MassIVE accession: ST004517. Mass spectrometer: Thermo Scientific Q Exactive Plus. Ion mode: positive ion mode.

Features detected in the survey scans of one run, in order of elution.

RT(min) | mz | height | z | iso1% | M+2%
11.91 | 680.1421 | 4.9e5 | 2 | 48 | -
11.91 | 662.3891 | 4.7e5 | - | - | -
11.91 | 651.6971 | 4.7e5 | - | - | -
11.91 | 746.1820 | 4.5e5 | - | - | -
11.92 | 577.6521 | 8.1e5 | 3 | 98 | -
11.92 | 250.1779 | 8.1e5 | - | - | -
11.92 | 607.0028 | 7.7e5 | 3 | 98 | -
11.92 | 562.9764 | 6.2e5 | 3 | 109 | -
11.92 | 636.1165 | 5.5e5 | 2 | 47 | -
11.92 | 624.8584 | 5.5e5 | - | - | -
11.92 | 581.0840 | 5.0e5 | - | - | -
11.92 | 647.1228 | 4.9e5 | - | - | -
11.92 | 613.8504 | 4.9e5 | - | - | -
11.92 | 601.3309 | 4.7e5 | 3 | 67 | -
11.92 | 603.0963 | 4.7e5 | - | - | -
11.92 | 614.1033 | 4.6e5 | - | - | -
11.94 | 603.3485 | 5.2e5 | - | - | -
11.95 | 422.2437 | 3.0e6 | - | - | -
11.96 | 343.2949 | 1.6e6 | - | - | -
11.96 | 651.3639 | 1.2e6 | - | - | -
11.96 | 501.3823 | 9.5e5 | - | - | -
11.96 | 595.3485 | 7.8e5 | - | - | -
11.96 | 754.0906 | 6.6e5 | - | - | -
11.96 | 626.3395 | 5.5e5 | - | - | -
11.96 | 615.3585 | 5.2e5 | - | - | -
11.98 | 118.0861 | 1.6e6 | - | - | -
11.98 | 735.4245 | 1.4e6 | - | - | -
11.98 | 670.6968 | 1.2e6 | - | - | -
11.98 | 669.3889 | 8.6e5 | - | - | -
11.98 | 88.0757 | 8.4e5 | - | - | -
11.98 | 198.2211 | 6.4e5 | - | - | -
11.99 | 738.4262 | 1.6e6 | - | - | -
11.99 | 440.2847 | 7.2e5 | - | - | -
11.99 | 132.1018 | 6.9e5 | - | - | -
11.99 | 729.0638 | 4.8e5 | - | - | -
11.99 | 113.0595 | 4.3e5 | - | - | -
12.00 | 97.4241 | 2.2e6 | - | - | -
12.00 | 625.3609 | 7.5e5 | - | - | -
12.00 | 742.4231 | 5.4e5 | - | - | -
12.01 | 99.0135 | 4.7e5 | - | - | -
12.03 | 340.2818 | 2.6e6 | - | - | -
12.03 | 338.2167 | 1.2e6 | - | - | -
12.03 | 110.5215 | 6.1e5 | - | - | -
12.03 | 659.3826 | 5.7e5 | - | - | -
12.04 | 435.3108 | 5.8e5 | - | - | -
12.04 | 688.4028 | 4.7e5 | - | - | -
12.05 | 426.3054 | 1.9e6 | - | - | -
12.05 | 373.2734 | 1.3e6 | - | - | -
12.05 | 409.2791 | 6.4e5 | - | - | -
12.05 | 457.3240 | 5.7e5 | - | - | -
12.07 | 450.3783 | 8.8e5 | - | - | -
12.08 | 403.3202 | 3.5e6 | 1 | 25 | -
12.08 | 385.3097 | 2.3e6 | 1 | 26 | -
12.08 | 135.0803 | 1.9e6 | - | - | -
12.08 | 421.3307 | 7.1e5 | - | - | -
12.08 | 479.3369 | 6.8e5 | - | - | -
12.08 | 107.0854 | 5.2e5 | - | - | -
12.08 | 501.3501 | 5.0e5 | 2 | 41 | -
12.09 | 498.3631 | 9.1e5 | 1 | 30 | -
12.09 | 545.3762 | 5.1e5 | 2 | 38 | -
12.11 | 443.2424 | 1.5e6 | 1 | 28 | -
12.12 | 302.2148 | 1.3e6 | - | - | -
12.12 | 494.4047 | 4.4e5 | - | - | -
12.13 | 254.2479 | 8.1e5 | - | - | -
12.15 | 225.1486 | 4.9e5 | - | - | -
12.17 | 484.3628 | 1.2e6 | - | - | -
12.18 | 332.3157 | 2.9e6 | 1 | 16 | -
12.18 | 431.3153 | 8.6e5 | 1 | 33 | -
12.20 | 461.1438 | 1.9e6 | 1 | 27 | -
12.20 | 478.1703 | 1.8e6 | - | - | -
12.20 | 483.1257 | 1.6e6 | - | - | -
12.20 | 443.1332 | 1.3e6 | - | - | -
12.20 | 357.2786 | 8.6e5 | 1 | 30 | -
12.21 | 453.3571 | 2.4e6 | - | - | -
12.21 | 417.3361 | 1.1e6 | - | - | -
12.21 | 435.3467 | 8.7e5 | 1 | 27 | -
12.21 | 399.3256 | 5.9e5 | - | - | -
12.21 | 470.3837 | 4.9e5 | - | - | -
12.21 | 277.1798 | 4.6e5 | - | - | -
12.22 | 426.3210 | 3.1e6 | 1 | 28 | -
12.22 | 355.2630 | 2.0e6 | - | - | -
12.24 | 287.0914 | 9.0e5 | - | - | -
12.24 | 761.1724 | 5.7e5 | - | - | -
12.24 | 750.1657 | 5.4e5 | - | - | -
12.24 | 750.4154 | 5.1e5 | - | - | -
12.25 | 200.2371 | 1.7e6 | 1 | 12 | -
12.25 | 695.1329 | 7.1e5 | - | - | -
12.25 | 717.1462 | 6.9e5 | 2 | 57 | -
12.25 | 717.3966 | 5.9e5 | - | - | -
12.25 | 706.3906 | 5.7e5 | - | - | -
12.25 | 706.1386 | 5.1e5 | 2 | 60 | -
12.25 | 694.8814 | 4.3e5 | 2 | 126 | -
12.26 | 256.2634 | 1.4e6 | - | - | -
12.26 | 673.1193 | 6.4e5 | - | - | -
12.26 | 684.1262 | 5.7e5 | - | - | -
12.26 | 673.3706 | 5.0e5 | - | - | -
12.26 | 683.8749 | 4.7e5 | 2 | 113 | -
12.28 | 316.2844 | 1.2e6 | - | - | -
12.28 | 662.1127 | 6.5e5 | - | - | -
12.28 | 847.4548 | 5.7e5 | - | - | -
